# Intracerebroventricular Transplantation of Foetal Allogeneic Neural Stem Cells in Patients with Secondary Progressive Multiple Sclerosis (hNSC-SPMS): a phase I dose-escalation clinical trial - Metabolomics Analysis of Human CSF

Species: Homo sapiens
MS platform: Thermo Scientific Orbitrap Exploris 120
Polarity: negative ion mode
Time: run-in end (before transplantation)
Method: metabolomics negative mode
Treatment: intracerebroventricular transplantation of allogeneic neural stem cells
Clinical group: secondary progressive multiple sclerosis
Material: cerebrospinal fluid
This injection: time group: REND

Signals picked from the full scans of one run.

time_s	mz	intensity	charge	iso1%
3	93.021	7.3e4	-	-
4	120.032	1.6e5	-	-
7	93.021	7.4e4	-	-
7	126.905	9.3e4	-	-
8	114.934	9.6e4	-	-
9	116.972	1.4e5	-	-
9	94.981	1.3e5	-	-
9	93.021	9.3e4	-	-
13	109.041	6.9e4	-	-
13	124.040	6.1e4	-	-
14	94.981	1.3e5	-	-
15	94.981	1.4e5	-	-
15	93.021	9.9e4	-	-
16	155.002	1.3e5	-	-
18	126.905	9.6e4	-	-
19	93.021	1.1e5	-	-
21	115.076	9.4e4	-	-
21	115.051	1.2e5	-	-
23	94.981	1.3e5	-	-
26	93.021	1.0e5	-	-
27	86.025	1.1e5	-	-
28	126.905	1.0e5	-	-
28	116.972	1.3e5	-	-
32	114.934	8.6e4	-	-
33	325.065	1.5e5	-	-
33	216.854	1.5e5	-	-
33	244.939	6.2e5	-	-
33	200.950	2.9e5	-	-
33	85.029	2.2e5	-	-
33	156.960	1.5e5	-	-
33	432.126	1.4e5	1	25
33	403.009	1.4e5	-	-
33	627.207	7.6e4	-	-
33	358.537	6.9e4	-	-
33	245.940	6.6e4	-	-
33	215.559	2.3e5	-	-
33	115.076	1.2e5	-	-
33	294.993	1.1e5	-	-
34	302.052	1.4e5	-	-
34	329.940	1.1e5	-	-
34	291.944	7.9e4	-	-
34	320.062	7.6e4	-	-
34	521.643	6.9e4	-	-
34	290.945	8.9e5	1	4
34	401.051	4.2e5	1	16
34	87.009	3.6e5	-	-
34	213.002	3.4e5	-	-
34	293.943	2.3e5	-	-
34	91.022	1.9e5	-	-
34	254.949	1.6e5	-	-
34	405.029	1.4e5	-	-
34	118.942	1.3e5	-	-
34	358.045	1.1e5	-	-
34	140.965	1.0e5	-	-
34	272.934	9.4e4	-	-
34	421.056	8.2e4	-	-
34	218.905	6.0e4	-	-
34	184.955	1.2e6	1	5
34	185.955	1.6e5	-	-
34	353.899	1.3e5	-	-
34	129.056	9.7e4	-	-
34	197.885	9.0e4	-	-
34	259.839	7.7e4	-	-
34	276.842	7.4e4	-	-
34	220.922	7.0e4	-	-
34	182.960	6.9e4	-	-
34	196.885	5.4e5	-	-
34	310.969	4.7e5	1	8
34	98.025	2.6e5	-	-
34	68.014	2.1e5	-	-
34	326.934	2.0e5	-	-
34	439.964	2.0e5	-	-
34	168.999	1.6e5	-	-
34	366.889	1.6e5	-	-
34	115.051	1.5e5	-	-
34	116.949	1.1e5	-	-
34	247.438	1.0e5	-	-
34	404.929	9.5e4	-	-
34	256.940	9.5e4	-	-
34	447.959	9.1e4	-	-
34	178.951	8.4e4	-	-
34	330.938	8.4e4	-	-
34	206.943	8.2e4	-	-
34	314.927	6.7e4	-	-
34	518.961	6.3e4	-	-
34	241.894	6.2e4	-	-
34	210.024	6.2e4	-	-
34	118.945	6.1e4	-	-
35	202.950	1.2e6	1	5
35	438.966	5.5e5	-	-
35	203.947	4.3e5	-	-
35	292.945	4.0e5	1	10
35	273.010	3.2e5	-	-
35	85.029	3.0e5	-	-
35	328.943	2.2e5	-	-
35	274.972	1.4e5	-	-
35	250.932	1.3e5	-	-
35	420.994	1.2e5	-	-
35	171.103	1.1e5	-	-
35	443.872	1.0e5	-	-
35	436.048	1.0e5	-	-
35	271.057	9.9e4	-	-
35	160.939	9.0e4	-	-
35	124.040	8.5e4	-	-
35	158.960	8.3e4	-	-
35	368.884	7.4e4	-	-
35	109.041	7.3e4	-	-
35	312.953	6.9e4	-	-
35	496.881	6.8e4	-	-
35	387.035	6.3e4	-	-
35	476.913	6.3e4	-	-
35	344.907	9.0e5	1	4
35	247.937	4.0e5	-	-
35	345.905	2.8e5	-	-
35	442.874	2.7e5	-	-
35	406.992	2.6e5	1	15
35	310.953	2.2e5	-	-
35	536.934	2.0e5	-	-
35	440.962	2.0e5	1	13
35	240.896	1.5e5	-	-
35	444.870	1.4e5	-	-
35	86.025	1.4e5	-	-
35	425.003	1.2e5	-	-
35	460.949	1.2e5	-	-
35	157.123	1.1e5	-	-
35	461.146	1.1e5	-	-
35	538.929	8.8e4	-	-
35	494.886	8.0e4	-	-
35	242.891	7.1e4	-	-
35	279.937	6.2e4	-	-
35	98.956	6.7e5	-	-
35	348.814	9.6e4	-	-
35	558.916	7.1e4	-	-
35	348.899	6.8e4	-	-
35	252.018	6.2e4	-	-
35	244.998	6.0e4	-	-
35	350.810	6.0e4	-	-
35	248.978	2.7e5	-	-
35	196.923	2.3e5	-	-
35	290.983	6.8e4	-	-
36	254.982	5.2e5	-	-
36	264.943	4.1e5	-	-
36	132.900	2.4e5	-	-
36	137.892	1.5e5	-	-
36	299.093	1.5e5	-	-
36	97.960	1.2e5	-	-
36	189.495	1.0e5	-	-
36	330.842	9.6e4	-	-
36	304.079	6.4e4	-	-
36	136.892	1.2e6	-	-
36	237.007	1.1e6	-	-
36	283.914	8.6e5	-	-
36	85.029	8.3e5	-	-
36	285.073	7.9e5	1	10
36	260.078	7.9e5	1	10
36	216.909	6.4e5	-	-
36	435.045	6.1e5	-	-
36	188.856	6.0e5	-	-
36	178.905	5.8e5	-	-
36	135.895	4.9e5	-	-
36	481.660	2.7e5	-	-
36	293.045	2.7e5	-	-
36	154.999	2.7e5	-	-
36	188.056	2.6e5	-	-
36	289.068	2.4e5	-	-
36	180.901	2.2e5	-	-
36	217.016	2.0e5	-	-
36	189.004	2.0e5	-	-
36	259.022	1.6e5	-	-
36	170.884	1.6e5	-	-
36	189.854	1.4e5	-	-
36	210.029	1.3e5	-	-
36	154.906	1.1e5	-	-
36	229.047	8.1e4	-	-
36	116.972	7.5e4	-	-
36	92.928	9.8e5	-	-
36	85.029	8.7e5	-	-
36	154.919	5.5e5	-	-
36	174.041	3.9e5	-	-
36	206.860	3.6e5	-	-
36	242.067	3.5e5	-	-
36	599.194	2.7e5	-	-
36	365.246	2.6e5	-	-
36	259.013	1.8e5	-	-
36	145.014	1.5e5	-	-
36	158.939	1.5e5	-	-
36	233.047	1.4e5	-	-
36	209.013	1.0e5	-	-
36	501.087	9.8e4	-	-
37	164.838	1.3e6	-	-
37	202.072	5.6e5	-	-
37	264.906	3.1e5	-	-
37	130.999	2.9e5	-	-
37	208.857	2.3e5	-	-
37	156.916	2.1e5	-	-
37	275.125	1.9e5	-	-
37	261.073	1.8e5	-	-
37	98.964	1.6e5	-	-
37	290.088	1.6e5	-	-
37	302.099	1.5e5	-	-
37	268.851	1.5e5	-	-
37	113.013	1.1e5	-	-
37	220.916	1.1e5	-	-
37	207.015	1.1e5	-	-
37	192.849	8.3e4	-	-
37	376.090	7.9e4	-	-
37	132.937	4.5e5	-	-
37	285.911	3.0e5	-	-
37	146.046	2.6e5	-	-
37	128.035	1.7e5	-	-
37	266.940	1.4e5	-	-
37	289.115	1.3e5	-	-
37	182.898	1.2e5	-	-
37	174.012	5.6e5	-	-
37	193.035	3.8e5	-	-
37	558.167	3.3e5	-	-
37	209.030	2.9e5	-	-
37	694.667	2.4e5	-	-
37	98.967	2.1e5	-	-
37	66.010	1.4e5	-	-
37	355.088	1.4e5	-	-
37	80.002	1.2e5	-	-
37	266.902	1.2e5	-	-
37	123.949	1.2e5	-	-
37	146.035	9.0e4	-	-
37	228.842	6.9e4	-	-
37	112.012	7.5e5	-	-
37	205.035	7.5e5	-	-
37	75.009	6.9e5	-	-
37	133.014	5.3e5	-	-
37	286.909	4.9e5	-	-
37	333.059	3.9e5	-	-
37	137.034	2.7e5	-	-
37	88.988	2.5e5	-	-
37	199.805	2.1e5	-	-
37	482.161	1.8e5	-	-
37	423.074	1.7e5	-	-
37	72.993	1.6e5	-	-
37	695.333	1.4e5	-	-
37	181.900	1.2e5	-	-
37	189.040	1.1e5	-	-
37	221.012	1.0e5	-	-
37	103.004	9.0e4	-	-
37	264.055	7.5e4	-	-
38	146.867	9.7e5	-	-
38	85.029	8.5e5	-	-
38	161.046	6.2e5	-	-
38	96.970	4.0e5	-	-
38	231.099	3.8e5	-	-
38	241.012	3.6e5	-	-
38	838.006	3.3e5	-	-
38	179.903	2.9e5	-	-
38	194.027	2.7e5	-	-
38	169.832	2.2e5	-	-
38	225.062	1.9e5	-	-
38	835.343	1.8e5	-	-
38	837.340	1.8e5	-	-
38	785.003	1.8e5	-	-
38	204.034	1.7e5	-	-
38	99.009	1.7e5	-	-
38	719.149	1.5e5	-	-
38	245.114	1.4e5	-	-
38	696.664	1.2e5	-	-
38	329.483	9.8e4	-	-
38	177.041	9.5e4	-	-
38	261.029	9.0e4	-	-
38	326.065	8.5e4	-	-
38	783.671	8.0e4	-	-
38	265.904	7.9e4	-	-
38	274.104	9.9e5	1	18
38	171.006	9.1e5	-	-
38	147.030	7.8e5	-	-
38	267.072	4.9e5	1	21
38	197.808	3.8e5	-	-
38	195.811	2.8e5	-	-
38	117.019	2.2e5	-	-
38	344.075	2.0e5	-	-
38	647.128	1.9e5	1	55
38	697.330	1.8e5	-	-
38	197.022	1.7e5	-	-
38	840.002	1.7e5	-	-
38	574.109	1.5e5	-	-
38	170.833	1.5e5	-	-
38	171.041	1.5e5	-	-
38	543.159	1.5e5	-	-
38	642.329	1.4e5	-	-
38	515.992	1.3e5	-	-
38	288.778	1.2e5	-	-
38	462.989	1.0e5	-	-
38	873.341	9.5e4	-	-
38	304.941	9.0e4	-	-
38	721.147	7.8e4	-	-
38	179.056	7.0e5	-	-
38	571.112	5.3e5	1	44
38	149.046	4.7e5	-	-
38	836.010	2.9e5	1	54
38	248.023	2.6e5	-	-
38	89.970	2.1e5	-	-
38	695.998	1.6e5	-	-
38	211.001	1.5e5	-	-
38	82.972	1.5e5	-	-
38	328.484	1.1e5	-	-
38	260.089	8.8e4	-	-
38	353.060	8.6e4	-	-
38	782.340	8.6e4	-	-
38	105.019	1.5e6	-	-
38	191.056	8.8e5	-	-
38	497.093	7.2e5	-	-
38	142.973	5.1e5	-	-
38	70.946	5.0e5	-	-
38	499.090	4.1e5	1	52
38	140.976	3.9e5	-	-
38	72.943	3.6e5	-	-
38	170.829	3.1e5	-	-
38	838.672	2.9e5	-	-
38	195.976	2.8e5	-	-
38	132.030	2.7e5	-	-
38	193.979	2.6e5	-	-
38	296.038	2.4e5	-	-
38	197.973	2.1e5	-	-
38	307.115	2.0e5	-	-
38	254.078	1.7e5	-	-
38	125.946	1.4e5	-	-
38	497.659	1.2e5	-	-
38	236.068	1.1e5	-	-
38	78.959	9.2e4	-	-
38	330.481	9.2e4	-	-
38	356.983	9.0e4	-	-
38	301.983	7.0e4	-	-
39	148.864	1.5e6	-	-
39	248.966	7.2e5	-	-
39	645.130	3.1e5	-	-
39	87.973	2.3e5	-	-
39	170.833	1.7e5	-	-
39	160.842	1.5e5	-	-
39	182.947	1.0e6	-	-
39	154.934	9.8e5	-	-
39	184.944	7.8e5	-	-
39	115.004	1.3e6	-	-
40	766.442	1.5e6	-	-
40	508.624	1.3e6	-	-
40	765.444	1.3e6	-	-
40	624.541	1.2e6	-	-
40	390.709	1.2e6	-	-
40	708.484	1.0e6	-	-
40	156.878	5.0e5	-	-
40	332.751	1.2e6	-	-
40	626.537	9.4e5	-	-
40	910.340	7.8e5	-	-
40	768.439	7.2e5	-	-
40	568.579	5.6e5	-	-
40	108.902	5.2e5	-	-
40	192.988	4.4e5	-	-
40	344.731	3.8e5	-	-
40	124.991	8.8e5	-	-
40	262.976	6.3e5	-	-
40	128.035	7.7e5	-	-
40	205.018	6.4e5	-	-
40	80.917	5.4e5	-	-
40	271.092	3.8e5	-	-
41	189.040	1.3e6	-	-
41	350.963	1.3e6	-	-
41	594.975	1.2e6	-	-
41	213.017	1.1e6	-	-
41	267.072	8.6e5	-	-
41	432.966	8.6e5	-	-
41	403.021	7.8e5	-	-
41	118.051	5.5e5	-	-
41	485.024	4.4e5	-	-
41	120.032	2.9e5	-	-
41	403.083	1.1e6	-	-
41	325.125	1.1e6	-	-
41	309.068	9.3e5	-	-
41	276.992	9.2e5	-	-
41	391.071	9.2e5	-	-
41	797.042	9.0e5	-	-
41	159.030	8.7e5	-	-
41	187.038	8.6e5	-	-
41	701.023	8.3e5	-	-
41	513.056	8.1e5	-	-
41	485.003	8.0e5	-	-
41	213.049	7.2e5	-	-
41	567.006	5.7e5	-	-
41	523.001	5.2e5	-	-
41	605.004	5.0e5	-	-
41	649.009	4.7e5	-	-
41	637.080	4.2e5	-	-
41	343.062	4.2e5	-	-
41	200.054	3.9e5	-	-
41	229.069	3.9e5	-	-
41	687.007	3.9e5	-	-
41	377.055	3.3e5	-	-
41	125.024	2.7e5	-	-
41	170.043	2.7e5	-	-
41	388.984	2.6e5	-	-
41	459.059	2.4e5	-	-
41	731.012	2.3e5	-	-
41	88.040	1.2e6	-	-
41	130.062	8.9e5	-	-
41	211.082	5.2e5	-	-
